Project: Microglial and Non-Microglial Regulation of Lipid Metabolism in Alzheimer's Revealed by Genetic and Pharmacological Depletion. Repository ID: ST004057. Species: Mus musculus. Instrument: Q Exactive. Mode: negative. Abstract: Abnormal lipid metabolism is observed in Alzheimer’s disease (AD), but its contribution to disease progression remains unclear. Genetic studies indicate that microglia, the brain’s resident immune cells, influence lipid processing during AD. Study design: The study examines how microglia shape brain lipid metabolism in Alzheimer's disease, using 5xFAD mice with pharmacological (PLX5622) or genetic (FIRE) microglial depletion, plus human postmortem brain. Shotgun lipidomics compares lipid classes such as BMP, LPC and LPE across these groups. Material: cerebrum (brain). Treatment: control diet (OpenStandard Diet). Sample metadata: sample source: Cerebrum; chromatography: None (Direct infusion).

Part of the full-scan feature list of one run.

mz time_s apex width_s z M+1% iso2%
865.566 230 1.2e4 6 - - -
676.440 230 2.3e4 12 - - -
803.516 230 1.8e4 12 - - -
976.420 230 1.6e4 8 - - -
876.427 230 1.6e4 7 - - -
629.489 230 1.5e4 13 - - -
958.938 230 1.3e4 5 - - -
864.647 230 1.3e4 6 - - -
734.468 230 1.2e4 8 - - -
725.451 230 1.2e4 8 - - -
568.967 230 1.1e4 10 - - -
902.949 230 1.0e4 3 - - -
834.566 231 1.7e4 4 - - -
846.547 231 1.6e4 21 - - -
563.333 231 1.3e4 5 - - -
577.439 231 1.1e4 8 - - -
737.441 231 1.1e4 10 - - -
843.431 232 1.4e4 13 - - -
740.006 232 1.3e4 6 - - -
825.451 232 1.3e4 7 - - -
926.423 232 1.6e4 5 - - -
845.607 232 1.3e4 6 - - -
800.930 232 1.3e4 7 - - -
583.428 232 1.2e4 18 - - -
762.345 233 1.3e4 9 - - -
785.488 233 1.3e4 19 - - -
795.514 233 1.4e4 7 - - -
725.257 233 1.2e4 3 - - -
812.540 234 4.0e4 4 - - -
821.513 234 1.6e4 11 - - -
782.531 234 9.4e3 4 - - -
781.514 234 8.9e3 4 - - -
924.952 234 1.0e4 4 - - -
653.306 234 9.3e3 6 - - -
734.969 235 1.4e4 7 - - -
861.942 235 1.2e4 6 - - -
600.944 235 1.2e4 6 - - -
769.390 235 1.1e4 9 - - -
668.960 235 9.1e3 5 - - -
714.468 235 9.6e3 4 - - -
615.193 235 9.3e3 3 - - -
796.510 236 1.2e4 3 - - -
762.518 236 1.0e4 4 - - -
993.924 239 1.1e4 3 - - -
